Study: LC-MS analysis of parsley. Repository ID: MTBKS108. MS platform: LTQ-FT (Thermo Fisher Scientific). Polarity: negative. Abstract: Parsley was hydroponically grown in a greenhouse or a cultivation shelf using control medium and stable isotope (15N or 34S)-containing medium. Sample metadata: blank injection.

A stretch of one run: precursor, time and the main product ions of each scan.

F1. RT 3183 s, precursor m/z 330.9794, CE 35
ion at 312.7715, 100
ion at 284.9950, 53
ion at 287.0710, 49
ion at 235.0220, 34
ion at 286.1604, 32
ion at 269.1013, 15
ion at 303.0935, 11
ion at 273.1618, 9
ion at 262.9535, 8
ion at 208.8619, 7

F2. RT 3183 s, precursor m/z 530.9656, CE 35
ion at 485.2097, 100
ion at 456.7787, 65
ion at 511.1210, 64
ion at 486.0972, 61
ion at 385.4351, 60
ion at 280.8582, 58
ion at 331.1241, 51
ion at 359.1281, 36
ion at 512.9020, 32
ion at 487.2512, 29

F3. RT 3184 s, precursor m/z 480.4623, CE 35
ion at 437.1017, 100
ion at 433.7312, 80
ion at 435.8879, 48
ion at 281.0472, 43
ion at 434.7842, 40
ion at 444.3379, 34
ion at 451.4131, 31
ion at 334.0247, 29
ion at 396.9539, 29
ion at 368.9460, 28

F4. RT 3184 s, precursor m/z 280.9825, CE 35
ion at 265.1621, 100
ion at 263.1522, 82
ion at 237.0077, 69
ion at 235.0742, 55
ion at 239.2586, 14
ion at 207.2477, 10
ion at 194.9010, 7
ion at 245.0267, 6
ion at 185.1337, 5
ion at 96.8866, 4

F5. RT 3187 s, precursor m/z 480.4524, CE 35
ion at 463.1736, 100
ion at 281.1859, 95
ion at 471.0198, 74
ion at 435.0860, 68
ion at 434.0719, 66
ion at 461.9595, 66
ion at 330.9900, 64
ion at 421.3636, 56
ion at 413.0563, 30
ion at 442.6973, 24

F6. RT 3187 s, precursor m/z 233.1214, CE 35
ion at 215.1663, 100
ion at 217.0602, 1
ion at 189.0870, 1
ion at 187.1716, 1

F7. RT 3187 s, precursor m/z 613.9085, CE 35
ion at 567.9043, 100
ion at 552.4872, 43
ion at 604.3632, 38
ion at 555.4070, 35
ion at 570.4826, 34
ion at 550.9825, 31
ion at 577.6039, 29
ion at 569.4137, 27
ion at 594.4252, 22
ion at 596.4935, 20

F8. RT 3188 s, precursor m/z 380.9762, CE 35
ion at 335.2296, 100
ion at 362.2788, 87
ion at 363.0971, 70
ion at 345.1394, 61
ion at 336.3689, 53
ion at 323.0817, 43
ion at 231.1257, 27
ion at 334.1880, 24
ion at 363.9974, 24
ion at 339.3282, 21

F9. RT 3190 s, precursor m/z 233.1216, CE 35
ion at 215.2162, 100
ion at 217.2631, 3
ion at 188.8873, 2
ion at 171.1085, 1

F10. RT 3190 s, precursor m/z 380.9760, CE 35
ion at 363.0723, 100
ion at 337.2632, 69
ion at 335.4122, 51
ion at 361.1681, 45
ion at 362.1859, 39
ion at 119.0622, 29
ion at 185.0840, 26
ion at 277.1692, 21
ion at 309.0330, 20
ion at 293.2190, 19

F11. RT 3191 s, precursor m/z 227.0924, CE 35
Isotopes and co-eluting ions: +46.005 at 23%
ion at 209.0614, 100
ion at 183.0232, 77
ion at 139.1006, 58
ion at 164.9875, 8
ion at 180.8380, 5
ion at 206.9461, 4
ion at 211.2256, 3
ion at 185.0861, 3
ion at 199.1107, 1
ion at 154.8808, 1

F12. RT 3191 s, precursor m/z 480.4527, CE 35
ion at 434.0226, 100
ion at 436.3901, 39
ion at 463.4957, 33
ion at 435.1456, 30
ion at 462.0939, 28
ion at 462.7932, 27
ion at 230.9751, 23
ion at 464.6552, 20
ion at 445.2354, 17
ion at 331.0781, 15

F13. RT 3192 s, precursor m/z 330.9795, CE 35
ion at 313.2344, 100
ion at 285.0416, 27
ion at 286.9738, 20
ion at 295.3661, 11
ion at 269.2337, 10
ion at 234.8893, 9
ion at 284.0298, 9
ion at 270.3001, 5
ion at 286.1221, 4
ion at 271.0516, 4

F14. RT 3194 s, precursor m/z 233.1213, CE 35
ion at 215.0948, 100
ion at 217.2074, 2
ion at 186.9017, 1

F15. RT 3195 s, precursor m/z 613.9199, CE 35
ion at 604.8458, 100
ion at 579.3729, 74
ion at 567.8948, 39
ion at 485.1690, 34
ion at 595.9673, 34
ion at 528.8049, 34
ion at 584.1470, 29
ion at 594.2304, 25
ion at 523.3879, 25
ion at 499.0508, 25

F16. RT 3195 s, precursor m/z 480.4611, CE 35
ion at 461.8622, 100
ion at 331.1759, 42
ion at 436.1840, 41
ion at 397.2961, 35
ion at 281.1211, 22
ion at 304.3365, 20
ion at 460.8690, 19
ion at 471.5340, 18
ion at 460.2386, 17
ion at 462.8973, 16

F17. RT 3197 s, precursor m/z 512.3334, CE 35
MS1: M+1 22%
ion at 325.3553, 100
ion at 339.3013, 90
ion at 466.3834, 7
ion at 494.0663, 7
ion at 398.3300, 4
ion at 493.1231, 4
ion at 426.9672, 4
ion at 445.0908, 4
ion at 430.4433, 3
ion at 494.9725, 3

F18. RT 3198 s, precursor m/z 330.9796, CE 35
ion at 313.2159, 100
ion at 285.1129, 32
ion at 234.8907, 15
ion at 261.7494, 7
ion at 271.1996, 6
ion at 312.2119, 6
ion at 249.2741, 4
ion at 303.1139, 4
ion at 173.1956, 3
ion at 287.2125, 3

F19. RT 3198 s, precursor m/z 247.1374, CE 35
ion at 229.1688, 100
ion at 202.9538, 2
ion at 231.2294, 2

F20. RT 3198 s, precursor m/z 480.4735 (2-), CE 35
ion at 281.0187, 100
ion at 461.5237, 96
ion at 437.6436, 78
ion at 434.1182, 75
ion at 471.8454, 45
ion at 452.2384, 42
ion at 412.0565, 41
ion at 444.1327, 39
ion at 434.8332, 36
ion at 385.0815, 35

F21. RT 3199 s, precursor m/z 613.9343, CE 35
ion at 595.4358, 100
ion at 545.7747, 82
ion at 539.2540, 77
ion at 482.5348, 76
ion at 551.6368, 65
ion at 567.5268, 48
ion at 481.1626, 45
ion at 499.0016, 42
ion at 461.0498, 40
ion at 569.8571, 40

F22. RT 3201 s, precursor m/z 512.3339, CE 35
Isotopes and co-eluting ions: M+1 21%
ion at 325.2820, 100
ion at 339.2838, 63
ion at 435.9095, 3
ion at 493.0179, 3
ion at 443.9525, 3
ion at 494.1484, 2
ion at 451.0546, 2
ion at 251.0661, 2
ion at 209.2345, 2
ion at 445.2761, 2

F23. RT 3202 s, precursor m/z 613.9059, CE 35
ion at 567.2844, 100
ion at 591.6627, 70
ion at 568.0516, 60
ion at 555.4524, 54
ion at 461.9844, 51
ion at 590.9726, 49
ion at 594.0025, 45
ion at 551.6260, 41
ion at 569.7717, 37
ion at 564.2044, 27

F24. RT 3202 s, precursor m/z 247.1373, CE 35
ion at 229.1995, 100
ion at 231.2339, 3
ion at 203.1467, 3
ion at 201.0529, 2
ion at 211.1862, 2

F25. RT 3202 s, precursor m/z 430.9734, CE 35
ion at 386.8716, 100
ion at 385.1392, 49
ion at 168.9499, 47
ion at 403.0629, 36
ion at 411.2741, 35
ion at 413.3787, 33
ion at 281.0201, 32
ion at 298.2784, 27
ion at 373.0273, 24
ion at 384.2262, 22

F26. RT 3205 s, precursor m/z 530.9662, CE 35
ion at 493.9810, 100
ion at 287.3490, 61
ion at 485.8782, 48
ion at 510.4005, 44
ion at 522.3844, 37
ion at 513.1801, 36
ion at 435.2394, 34
ion at 201.1874, 26
ion at 281.0139, 25
ion at 422.4951, 23

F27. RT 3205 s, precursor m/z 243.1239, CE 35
ion at 225.0997, 100
ion at 199.1461, 11
ion at 175.0244, 8
ion at 227.2383, 7
ion at 207.1684, 3
ion at 183.1590, 3
ion at 181.1152, 2
ion at 212.1026, 1
ion at 203.1785, 1
ion at 185.0997, 1

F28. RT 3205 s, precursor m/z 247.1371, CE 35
ion at 229.0666, 100
ion at 203.1311, 3
ion at 231.0756, 2

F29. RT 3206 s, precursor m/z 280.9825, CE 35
ion at 265.1683, 100
ion at 263.0129, 86
ion at 236.9720, 74
ion at 235.1225, 35
ion at 261.0769, 12
ion at 196.9002, 7
ion at 277.1017, 7
ion at 201.1470, 4
ion at 96.9645, 4
ion at 93.0854, 2

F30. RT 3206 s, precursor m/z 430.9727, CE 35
ion at 413.1456, 100
ion at 384.8495, 67
ion at 395.2994, 36
ion at 368.2370, 30
ion at 421.6739, 27
ion at 356.7909, 26
ion at 411.1667, 25
ion at 391.0227, 24
ion at 329.1300, 24
ion at 185.9714, 16

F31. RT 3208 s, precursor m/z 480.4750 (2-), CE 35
ion at 462.0805, 100
ion at 281.0451, 96
ion at 461.3025, 79
ion at 434.0910, 75
ion at 436.2221, 68
ion at 444.3634, 42
ion at 252.3815, 39
ion at 435.0456, 35
ion at 257.1838, 33
ion at 462.8198, 33

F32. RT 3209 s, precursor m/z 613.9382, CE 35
ion at 482.3267, 100
ion at 584.5668, 80
ion at 569.7224, 77
ion at 458.1208, 71
ion at 580.4673, 56
ion at 593.9140, 53
ion at 479.1497, 52
ion at 591.4537, 48
ion at 349.0140, 47
ion at 599.5443, 46

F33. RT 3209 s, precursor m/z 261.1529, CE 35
ion at 243.1766, 100
ion at 217.1856, 5
ion at 214.9288, 4
ion at 245.1432, 3
ion at 193.1272, 2
ion at 199.2077, 1

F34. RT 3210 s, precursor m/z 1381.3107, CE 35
ion at 1210.5822, 100
ion at 1306.7235, 35

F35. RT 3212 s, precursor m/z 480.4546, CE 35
ion at 433.9225, 100
ion at 457.1451, 64
ion at 443.9474, 57
ion at 419.4190, 46
ion at 349.0425, 42
ion at 332.0569, 30
ion at 462.1325, 28
ion at 218.9883, 23
ion at 463.1519, 22
ion at 317.1202, 21

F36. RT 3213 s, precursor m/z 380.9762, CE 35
ion at 362.4258, 100
ion at 363.3783, 87
ion at 337.1137, 70
ion at 333.9619, 43
ion at 313.0017, 41
ion at 285.2413, 35
ion at 336.1954, 26
ion at 361.3252, 25
ion at 340.0881, 22
ion at 319.0233, 22

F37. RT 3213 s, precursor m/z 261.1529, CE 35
ion at 243.1107, 100
ion at 217.0600, 4
ion at 214.9922, 4
ion at 201.2168, 1
ion at 192.8132, 1
ion at 241.2571, 1

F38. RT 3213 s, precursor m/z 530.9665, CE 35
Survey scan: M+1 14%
ion at 503.2690, 100
ion at 512.9442, 99
ion at 331.1238, 81
ion at 487.3142, 77
ion at 485.3428, 76
ion at 495.0082, 63
ion at 280.9609, 63
ion at 446.1363, 63
ion at 473.2267, 56
ion at 413.2398, 45

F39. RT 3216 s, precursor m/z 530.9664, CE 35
ion at 513.4674, 100
ion at 484.5418, 79
ion at 331.0342, 76
ion at 380.9213, 63
ion at 508.4200, 52
ion at 512.5386, 39
ion at 416.4470, 37
ion at 219.1652, 30
ion at 514.2193, 30
ion at 434.3868, 26

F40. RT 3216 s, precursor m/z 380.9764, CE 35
ion at 362.9884, 100
ion at 353.1186, 34
ion at 323.1658, 30
ion at 337.2022, 29
ion at 301.2606, 28
ion at 335.0826, 19
ion at 269.1916, 19
ion at 183.1528, 15
ion at 287.3094, 14
ion at 230.8802, 14

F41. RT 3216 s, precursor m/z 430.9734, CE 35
ion at 412.9753, 100
ion at 385.3773, 76
ion at 403.2253, 75
ion at 386.7883, 71
ion at 281.0742, 57
ion at 387.4456, 55
ion at 285.3224, 54
ion at 228.2214, 37
ion at 184.9366, 33
ion at 411.2769, 27

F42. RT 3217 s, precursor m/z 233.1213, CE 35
ion at 215.1872, 100
ion at 217.2416, 3
ion at 205.0760, 1
ion at 188.9439, 1

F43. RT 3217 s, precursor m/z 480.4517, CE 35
ion at 462.7517, 100
ion at 331.2632, 46
ion at 460.0284, 38
ion at 437.0015, 35
ion at 461.8853, 30
ion at 384.0528, 28
ion at 406.8577, 24
ion at 417.0877, 22
ion at 411.7368, 22
ion at 395.2174, 21

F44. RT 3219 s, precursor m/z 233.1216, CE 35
ion at 215.1476, 100
ion at 217.1818, 2
ion at 188.9540, 1
ion at 186.8599, 1

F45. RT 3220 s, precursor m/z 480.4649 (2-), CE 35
ion at 444.1162, 100
ion at 463.3958, 86
ion at 434.0302, 67
ion at 330.8927, 64
ion at 458.3397, 57
ion at 218.8598, 55
ion at 366.8555, 49
ion at 281.0498, 47
ion at 392.2787, 39
ion at 450.4678, 38

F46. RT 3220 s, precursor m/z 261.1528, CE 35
ion at 243.1320, 100
ion at 245.1376, 2
ion at 215.0387, 2
ion at 216.8885, 1
ion at 201.0964, 1

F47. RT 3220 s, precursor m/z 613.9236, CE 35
ion at 595.9138, 100
ion at 595.0368, 79
ion at 368.2089, 50
ion at 596.5509, 34
ion at 523.4848, 31
ion at 588.8205, 30
ion at 538.1401, 28
ion at 569.2791, 23
ion at 567.7057, 23
ion at 391.1992, 22

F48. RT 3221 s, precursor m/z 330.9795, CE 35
ion at 313.2764, 100
ion at 295.2074, 13
ion at 311.0173, 11
ion at 234.9863, 10
ion at 287.1809, 10
ion at 285.2463, 9
ion at 269.3009, 9
ion at 243.0392, 8
ion at 216.7538, 4
ion at 270.8792, 4

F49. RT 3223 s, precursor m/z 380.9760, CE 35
ion at 363.3163, 100
ion at 337.0242, 58
ion at 335.2446, 53
ion at 301.2839, 30
ion at 361.0703, 26
ion at 285.1386, 24
ion at 313.2313, 19
ion at 302.6862, 17
ion at 236.2211, 16
ion at 325.7540, 16

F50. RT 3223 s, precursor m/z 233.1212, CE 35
ion at 215.0929, 100
ion at 216.9776, 1
ion at 189.0432, 1

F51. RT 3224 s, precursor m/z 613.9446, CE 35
ion at 596.2830, 100
ion at 604.4267, 76
ion at 568.1093, 63
ion at 597.3274, 57
ion at 570.3058, 48
ion at 595.2834, 48
ion at 567.3936, 38
ion at 594.5009, 37
ion at 221.0303, 35
ion at 309.0003, 28

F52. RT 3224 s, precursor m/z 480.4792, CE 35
ion at 423.2336, 100
ion at 437.3018, 89
ion at 168.9582, 78
ion at 461.8595, 78
ion at 422.0432, 64
ion at 281.0710, 55
ion at 440.2343, 52
ion at 388.4133, 49
ion at 434.2359, 46
ion at 435.3867, 38

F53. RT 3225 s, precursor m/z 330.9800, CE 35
ion at 313.3763, 100
ion at 284.9759, 65
ion at 312.7080, 39
ion at 287.2293, 32
ion at 295.1498, 30
ion at 286.1410, 25
ion at 289.2797, 11
ion at 269.3309, 11
ion at 187.1840, 10
ion at 246.1053, 8

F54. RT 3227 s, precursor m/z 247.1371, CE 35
ion at 229.1335, 100
ion at 231.1733, 2
ion at 145.1247, 1

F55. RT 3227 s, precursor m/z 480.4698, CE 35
ion at 435.2742, 100
ion at 435.9210, 67
ion at 444.2228, 61
ion at 393.4676, 50
ion at 434.1921, 42
ion at 416.9970, 41
ion at 471.3614, 40
ion at 463.3184, 32
ion at 331.2023, 31
ion at 344.9698, 21

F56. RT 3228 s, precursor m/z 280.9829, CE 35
ion at 265.1636, 100
ion at 263.0893, 92
ion at 237.0924, 76
ion at 234.9769, 33
ion at 245.0253, 3
ion at 208.9543, 3
ion at 268.7191, 3
ion at 190.8768, 2
ion at 217.8382, 2
ion at 213.1132, 2

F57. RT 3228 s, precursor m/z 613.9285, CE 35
ion at 555.4533, 100
ion at 582.0818, 57
ion at 594.4359, 52
ion at 578.2130, 47
ion at 567.9294, 43
ion at 596.6766, 41
ion at 523.0665, 25
ion at 595.8484, 24
ion at 407.3078, 22
ion at 242.2616, 18

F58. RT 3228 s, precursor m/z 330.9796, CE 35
ion at 313.3271, 100
ion at 285.1841, 54
ion at 312.3735, 21
ion at 287.3170, 20
ion at 310.8979, 13
ion at 195.1160, 11
ion at 235.0518, 11
ion at 289.3209, 10
ion at 185.1233, 10
ion at 270.2622, 8

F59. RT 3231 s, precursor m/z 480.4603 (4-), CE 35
ion at 434.1440, 100
ion at 435.9928, 72
ion at 462.0003, 58
ion at 338.8025, 50
ion at 462.8069, 40
ion at 444.0346, 38
ion at 437.2333, 32
ion at 420.9734, 31
ion at 367.0117, 27
ion at 441.9296, 22

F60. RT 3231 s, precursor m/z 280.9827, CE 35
ion at 265.0755, 100
ion at 263.1306, 92
ion at 237.0157, 68
ion at 235.2164, 34
ion at 252.7389, 6
ion at 167.0882, 6
ion at 260.9946, 5
ion at 209.1139, 3
ion at 238.9940, 3
ion at 108.9683, 3

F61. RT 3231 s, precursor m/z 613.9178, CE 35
ion at 595.2034, 100
ion at 567.2202, 31
ion at 570.4005, 31
ion at 568.1571, 25
ion at 573.1070, 21
ion at 587.3851, 21
ion at 596.1944, 18
ion at 339.3218, 17
ion at 523.1365, 16
ion at 561.2597, 15

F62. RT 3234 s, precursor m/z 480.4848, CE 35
ion at 422.2640, 100
ion at 435.0531, 69
ion at 434.2570, 44
ion at 462.7231, 35
ion at 387.7750, 34
ion at 461.7674, 33
ion at 230.9205, 29
ion at 389.9029, 28
ion at 460.0315, 28
ion at 450.0551, 27

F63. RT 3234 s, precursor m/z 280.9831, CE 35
ion at 263.1264, 100
ion at 265.1096, 95
ion at 237.1601, 78
ion at 235.1250, 35
ion at 201.0373, 5
ion at 261.3227, 4
ion at 207.9777, 4
ion at 209.1017, 3
ion at 118.9851, 3
ion at 241.1689, 3

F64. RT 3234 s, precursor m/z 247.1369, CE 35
ion at 229.1825, 100
ion at 231.0478, 4
ion at 203.2152, 2

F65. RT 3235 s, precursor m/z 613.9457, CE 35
ion at 569.8878, 100
ion at 567.5869, 82
ion at 596.4671, 27
ion at 578.2205, 25
ion at 465.3989, 21
ion at 568.3453, 18
ion at 412.1266, 17
ion at 555.3280, 15
ion at 547.1636, 15
ion at 550.1319, 14

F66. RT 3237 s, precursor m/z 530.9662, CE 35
ion at 513.1212, 100
ion at 330.8197, 47
ion at 516.6691, 32
ion at 484.9711, 32
ion at 439.0615, 31
ion at 486.0581, 29
ion at 442.5184, 27
ion at 450.0692, 24
ion at 268.9135, 23
ion at 380.3105, 16

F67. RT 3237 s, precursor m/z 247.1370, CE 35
ion at 229.2186, 100
ion at 219.0978, 2
ion at 231.0771, 1

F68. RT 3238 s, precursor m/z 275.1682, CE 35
ion at 257.1951, 100
ion at 230.9227, 6
ion at 213.1612, 1
ion at 239.2937, 1
ion at 186.8847, 1
ion at 196.9889, 1

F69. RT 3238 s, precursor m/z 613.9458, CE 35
ion at 594.1353, 100
ion at 570.0909, 80
ion at 604.1401, 64
ion at 576.1126, 56
ion at 509.2696, 49
ion at 530.1503, 46
ion at 578.1057, 41
ion at 553.2301, 40
ion at 380.0205, 39
ion at 595.6307, 33

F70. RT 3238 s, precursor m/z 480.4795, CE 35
ion at 433.9949, 100
ion at 421.2910, 75
ion at 435.1133, 58
ion at 385.3189, 54
ion at 281.0793, 42
ion at 460.9876, 33
ion at 436.7772, 26
ion at 331.3552, 25
ion at 444.2598, 22
ion at 439.9702, 22

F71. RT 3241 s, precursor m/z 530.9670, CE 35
ion at 485.2684, 100
ion at 512.0910, 75
ion at 513.8632, 37
ion at 484.2823, 36
ion at 281.2938, 34
ion at 273.1845, 33
ion at 359.0714, 29
ion at 371.0103, 28
ion at 487.0094, 27
ion at 456.6563, 25

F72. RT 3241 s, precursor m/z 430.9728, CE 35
ion at 385.1055, 100
ion at 386.2831, 60
ion at 281.0237, 59
ion at 412.8774, 52
ion at 261.0909, 50
ion at 386.9818, 49
ion at 401.0750, 49
ion at 369.2051, 47
ion at 370.3379, 36
ion at 376.3714, 25

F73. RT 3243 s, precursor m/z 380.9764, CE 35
ion at 362.3822, 100
ion at 363.1707, 75
ion at 337.0540, 53
ion at 318.9677, 42
ion at 335.2556, 27
ion at 360.9950, 26
ion at 321.2048, 22
ion at 293.3003, 19
ion at 287.0308, 17
ion at 309.8517, 16

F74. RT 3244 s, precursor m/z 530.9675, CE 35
ion at 381.0541, 100
ion at 486.9993, 92
ion at 512.8959, 65
ion at 280.9265, 46
ion at 471.4094, 40
ion at 507.8060, 40
ion at 485.1032, 35
ion at 255.8833, 34
ion at 484.3920, 32
ion at 389.1638, 30

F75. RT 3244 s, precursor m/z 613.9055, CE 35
ion at 580.2984, 100
ion at 315.1360, 98
ion at 596.1080, 51
ion at 568.2584, 46
ion at 570.2143, 37
ion at 604.9711, 33
ion at 359.4291, 33
ion at 497.3144, 32
ion at 241.1376, 30
ion at 397.0029, 28

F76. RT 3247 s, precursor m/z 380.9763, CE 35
ion at 363.2711, 100
ion at 337.0567, 58
ion at 362.3071, 47
ion at 361.0074, 34
ion at 360.0695, 29
ion at 370.7335, 16
ion at 344.0867, 13
ion at 290.9939, 11
ion at 364.0179, 8
ion at 181.0946, 8

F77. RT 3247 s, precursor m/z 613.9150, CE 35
ion at 587.4243, 100
ion at 547.6223, 77
ion at 241.0132, 67
ion at 594.9919, 67
ion at 516.1422, 63
ion at 460.1032, 62
ion at 570.8914, 50
ion at 459.0242, 48
ion at 567.6049, 43
ion at 525.9559, 33

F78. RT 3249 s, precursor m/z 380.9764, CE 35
ion at 363.1895, 100
ion at 335.3958, 62
ion at 362.3159, 58
ion at 341.2713, 50
ion at 313.1203, 43
ion at 336.9092, 38
ion at 284.9865, 35
ion at 319.2756, 34
ion at 231.0263, 23
ion at 361.1471, 19

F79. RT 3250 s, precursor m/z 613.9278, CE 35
ion at 570.3753, 100
ion at 595.4329, 57
ion at 555.0566, 43
ion at 582.3506, 29
ion at 578.2586, 24
ion at 464.0770, 23
ion at 524.4230, 22
ion at 294.2704, 21
ion at 552.8697, 21
ion at 551.0593, 21

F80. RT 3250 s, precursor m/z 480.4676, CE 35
ion at 434.0064, 100
ion at 412.0054, 96
ion at 436.0026, 58
ion at 462.3458, 56
ion at 331.0896, 52
ion at 421.9977, 41
ion at 313.2687, 33
ion at 421.2929, 30
ion at 429.8412, 30
ion at 396.0349, 29

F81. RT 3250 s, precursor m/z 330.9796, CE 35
ion at 313.2079, 100
ion at 285.0842, 22
ion at 235.0223, 14
ion at 287.0870, 12
ion at 311.0007, 10
ion at 312.2066, 9
ion at 295.2850, 9
ion at 213.1230, 9
ion at 297.0630, 6
ion at 301.1833, 6

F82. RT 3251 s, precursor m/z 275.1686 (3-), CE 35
ion at 257.2375, 100
ion at 231.0618, 7
ion at 255.1220, 2
ion at 213.2354, 2
ion at 259.1174, 2
ion at 235.1713, 1
ion at 186.9946, 1
ion at 184.9602, 1
ion at 229.1734, 1
ion at 215.4092, 1

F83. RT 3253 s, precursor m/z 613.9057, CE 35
ion at 584.6411, 100
ion at 604.9744, 82
ion at 577.9535, 73
ion at 429.1512, 64
ion at 596.4370, 62
ion at 592.0613, 58
ion at 555.4108, 57
ion at 552.8970, 57
ion at 539.2748, 46
ion at 361.2395, 44

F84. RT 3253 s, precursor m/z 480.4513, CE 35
ion at 445.1782, 100
ion at 281.1066, 96
ion at 462.7988, 58
ion at 331.1912, 49
ion at 440.9839, 49
ion at 461.9295, 40
ion at 460.9114, 39
ion at 460.1192, 31
ion at 193.1676, 29
ion at 434.9745, 22

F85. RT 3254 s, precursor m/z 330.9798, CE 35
ion at 313.2770, 100
ion at 269.3331, 25
ion at 285.1627, 21
ion at 287.1089, 16
ion at 235.1033, 12
ion at 295.0765, 11
ion at 137.0692, 6
ion at 291.1657, 3
ion at 171.8402, 3
ion at 303.1460, 2

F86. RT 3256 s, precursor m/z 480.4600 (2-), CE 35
ion at 218.9245, 100
ion at 462.2506, 100
ion at 434.1031, 67
ion at 281.0812, 67
ion at 422.1624, 65
ion at 436.0929, 65
ion at 435.2477, 46
ion at 331.2534, 46
ion at 384.2330, 46
ion at 412.9713, 40

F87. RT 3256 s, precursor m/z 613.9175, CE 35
ion at 595.5156, 100
ion at 579.4876, 82
ion at 567.6598, 79
ion at 435.2725, 61
ion at 545.8234, 47
ion at 497.3935, 47
ion at 570.1943, 47
ion at 596.5357, 47
ion at 262.2070, 33
ion at 513.9836, 32

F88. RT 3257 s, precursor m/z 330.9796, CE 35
ion at 313.2279, 100
ion at 285.1163, 17
ion at 287.0218, 16
ion at 301.8946, 14
ion at 295.1939, 11
ion at 234.9459, 10
ion at 311.2392, 8
ion at 232.2502, 8
ion at 262.9713, 4
ion at 230.8862, 4

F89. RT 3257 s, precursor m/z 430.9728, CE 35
ion at 385.2522, 100
ion at 387.3387, 78
ion at 413.0886, 62
ion at 281.0692, 43
ion at 169.1399, 38
ion at 371.3391, 32
ion at 395.2558, 26
ion at 411.0950, 23
ion at 413.9488, 23
ion at 412.1649, 22

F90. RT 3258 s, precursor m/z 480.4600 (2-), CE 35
ion at 434.7225, 100
ion at 463.0914, 94
ion at 281.0837, 77
ion at 436.6396, 59
ion at 471.5324, 54
ion at 404.9608, 52
ion at 452.7071, 43
ion at 411.4981, 27
ion at 285.1122, 24
ion at 412.7236, 24

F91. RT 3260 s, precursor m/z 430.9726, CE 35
ion at 412.3581, 100
ion at 385.1054, 63
ion at 413.3194, 53
ion at 386.0811, 35
ion at 411.1686, 34
ion at 281.0915, 30
ion at 360.2858, 28
ion at 373.2369, 25
ion at 387.1301, 25
ion at 402.9867, 24

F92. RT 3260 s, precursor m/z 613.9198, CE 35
ion at 595.6435, 100
ion at 569.4955, 100
ion at 591.3812, 97
ion at 574.0172, 71
ion at 545.8521, 49
ion at 596.3443, 45
ion at 445.3888, 44
ion at 568.0859, 39
ion at 581.7213, 38
ion at 593.8193, 37

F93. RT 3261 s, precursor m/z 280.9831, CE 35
ion at 265.1699, 100
ion at 263.0629, 61
ion at 237.0790, 39
ion at 235.0827, 19
ion at 261.0819, 7
ion at 219.1187, 5
ion at 96.9174, 3
ion at 264.1010, 3
ion at 235.8913, 2
ion at 182.8762, 2

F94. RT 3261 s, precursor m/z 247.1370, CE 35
ion at 229.2061, 100
ion at 203.1224, 4
ion at 231.1444, 3

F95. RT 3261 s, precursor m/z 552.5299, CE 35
ion at 512.2388, 100
ion at 506.1349, 94
ion at 534.5165, 67
ion at 493.7265, 55
ion at 516.3015, 51
ion at 369.2339, 49
ion at 506.8953, 44
ion at 484.6534, 36
ion at 436.0533, 31
ion at 467.6583, 30

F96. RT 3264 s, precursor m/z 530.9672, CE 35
ion at 485.1239, 100
ion at 513.1804, 76
ion at 484.3260, 66
ion at 487.2725, 56
ion at 293.1056, 52
ion at 511.1948, 43
ion at 486.0967, 32
ion at 463.1035, 32
ion at 523.3891, 30
ion at 371.3243, 29

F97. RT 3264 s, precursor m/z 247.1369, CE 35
ion at 229.1351, 100
ion at 231.2239, 2
ion at 111.0507, 2

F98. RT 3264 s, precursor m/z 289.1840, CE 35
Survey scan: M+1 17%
ion at 271.1186, 100
ion at 253.2156, 8
ion at 227.1385, 6
ion at 273.1459, 5
ion at 245.0920, 2
ion at 221.0809, 2
ion at 174.8494, 1
ion at 177.1143, 1
ion at 259.2575, 1
ion at 140.1827, 1

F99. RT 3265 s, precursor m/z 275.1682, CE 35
ion at 257.2714, 100
ion at 231.0733, 2
ion at 255.1852, 2
ion at 229.1602, 2
ion at 248.8802, 1
ion at 179.0127, 1
ion at 187.0106, 1

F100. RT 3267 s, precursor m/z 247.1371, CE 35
ion at 229.1006, 100
ion at 231.1286, 4
ion at 203.0625, 2

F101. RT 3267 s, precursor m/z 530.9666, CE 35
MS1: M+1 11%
ion at 512.9493, 100
ion at 330.9940, 43
ion at 381.1274, 34
ion at 441.3810, 24
ion at 510.7800, 24
ion at 281.2639, 21
ion at 435.5219, 18
ion at 487.8578, 15
ion at 508.9356, 14
ion at 219.1065, 13

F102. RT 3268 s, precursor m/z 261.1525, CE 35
ion at 243.2056, 100
ion at 245.1729, 2
ion at 214.8744, 2
ion at 125.1399, 1

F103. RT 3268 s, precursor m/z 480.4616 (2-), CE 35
ion at 331.1020, 100
ion at 332.9885, 100
ion at 437.1106, 97
ion at 462.0723, 96
ion at 383.1533, 89
ion at 168.9494, 70
ion at 348.2253, 67
ion at 412.7950, 66
ion at 393.4279, 61
ion at 434.2133, 59

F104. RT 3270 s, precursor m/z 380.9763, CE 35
ion at 363.3216, 100
ion at 362.2132, 69
ion at 335.2451, 25
ion at 297.0295, 19
ion at 317.3699, 18
ion at 337.3760, 15
ion at 267.2823, 13
ion at 293.2014, 13
ion at 126.8945, 13
ion at 345.2445, 13

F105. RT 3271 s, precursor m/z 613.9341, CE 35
ion at 569.5750, 100
ion at 567.8033, 56
ion at 596.4998, 45
ion at 437.2585, 38
ion at 555.5226, 38
ion at 589.6960, 30
ion at 503.2169, 25
ion at 509.3148, 20
ion at 594.9907, 20
ion at 554.1922, 18

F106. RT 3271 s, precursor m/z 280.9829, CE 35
ion at 265.0073, 100
ion at 263.1307, 57
ion at 237.1544, 34
ion at 235.1495, 8
ion at 253.2435, 8
ion at 180.9005, 5
ion at 261.0574, 4
ion at 200.1755, 2
ion at 238.2818, 2
ion at 224.1441, 2

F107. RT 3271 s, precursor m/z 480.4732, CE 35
ion at 433.8670, 100
ion at 462.0533, 33
ion at 330.8679, 16
ion at 435.6586, 15
ion at 250.2266, 14
ion at 460.0849, 13
ion at 271.1679, 13
ion at 340.2350, 12
ion at 450.7363, 11
ion at 463.1907, 11

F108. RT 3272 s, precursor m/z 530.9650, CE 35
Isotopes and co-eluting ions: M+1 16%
ion at 484.8541, 100
ion at 521.0576, 61
ion at 486.9164, 47
ion at 467.6725, 45
ion at 280.8839, 34
ion at 381.2352, 33
ion at 465.2747, 27
ion at 508.9740, 25
ion at 365.2102, 23
ion at 485.7147, 23

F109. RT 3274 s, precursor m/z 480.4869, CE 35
ion at 462.4933, 100
ion at 434.1089, 86
ion at 358.8772, 58
ion at 435.3271, 58
ion at 463.4295, 48
ion at 331.2018, 48
ion at 459.7702, 45
ion at 281.0116, 44
ion at 390.1261, 38
ion at 444.6805, 36

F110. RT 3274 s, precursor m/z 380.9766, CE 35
ion at 362.4494, 100
ion at 363.3414, 99
ion at 345.2095, 77
ion at 336.3122, 39
ion at 335.1932, 33
ion at 291.1105, 31
ion at 168.9413, 23
ion at 348.0891, 20
ion at 321.0278, 19
ion at 339.3514, 15

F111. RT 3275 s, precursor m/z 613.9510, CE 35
ion at 569.3539, 100
ion at 568.0568, 83
ion at 567.2046, 72
ion at 546.8532, 62
ion at 395.3335, 60
ion at 314.2155, 60
ion at 575.6166, 58
ion at 595.7396, 51
ion at 570.1166, 49
ion at 413.2309, 49

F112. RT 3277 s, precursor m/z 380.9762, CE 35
ion at 362.1131, 100
ion at 321.3250, 90
ion at 345.1628, 84
ion at 335.0591, 72
ion at 363.1376, 63
ion at 292.9403, 49
ion at 349.2404, 48
ion at 319.1069, 47
ion at 336.3539, 43
ion at 366.6604, 42

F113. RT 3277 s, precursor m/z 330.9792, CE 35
ion at 313.2093, 100
ion at 285.0880, 30
ion at 312.1404, 19
ion at 287.1057, 14
ion at 314.2090, 12
ion at 295.0284, 7
ion at 235.1339, 6
ion at 303.7275, 6
ion at 289.1971, 5
ion at 180.9642, 5

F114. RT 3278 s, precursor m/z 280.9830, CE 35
ion at 265.1180, 100
ion at 263.0381, 90
ion at 237.0270, 39
ion at 235.0862, 6
ion at 150.0290, 5
ion at 194.9614, 3
ion at 196.9196, 2
ion at 96.9111, 2
ion at 238.0210, 2
ion at 252.8771, 2

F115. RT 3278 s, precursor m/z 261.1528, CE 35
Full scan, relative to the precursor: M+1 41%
ion at 243.1722, 100
ion at 245.2153, 2
ion at 216.9674, 2
ion at 215.1138, 1
ion at 189.0617, 1

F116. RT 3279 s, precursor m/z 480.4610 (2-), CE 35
ion at 461.6460, 100
ion at 434.4393, 89
ion at 442.2857, 61
ion at 445.0790, 39
ion at 399.3671, 35
ion at 144.0252, 35
ion at 436.1022, 35
ion at 169.0612, 29
ion at 459.9003, 28
ion at 449.0544, 23

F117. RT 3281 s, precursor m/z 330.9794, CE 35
ion at 313.2293, 100
ion at 285.0646, 53
ion at 234.9023, 23
ion at 295.1486, 16
ion at 287.3152, 11
ion at 322.8134, 9
ion at 215.1981, 8
ion at 245.0848, 4
ion at 146.9286, 4
ion at 282.8620, 4

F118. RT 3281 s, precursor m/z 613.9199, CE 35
ion at 595.6596, 100
ion at 539.5878, 70
ion at 593.7427, 58
ion at 545.6046, 46
ion at 389.0609, 36
ion at 524.1416, 35
ion at 491.5701, 31
ion at 452.3555, 31
ion at 549.8362, 29
ion at 481.3401, 25
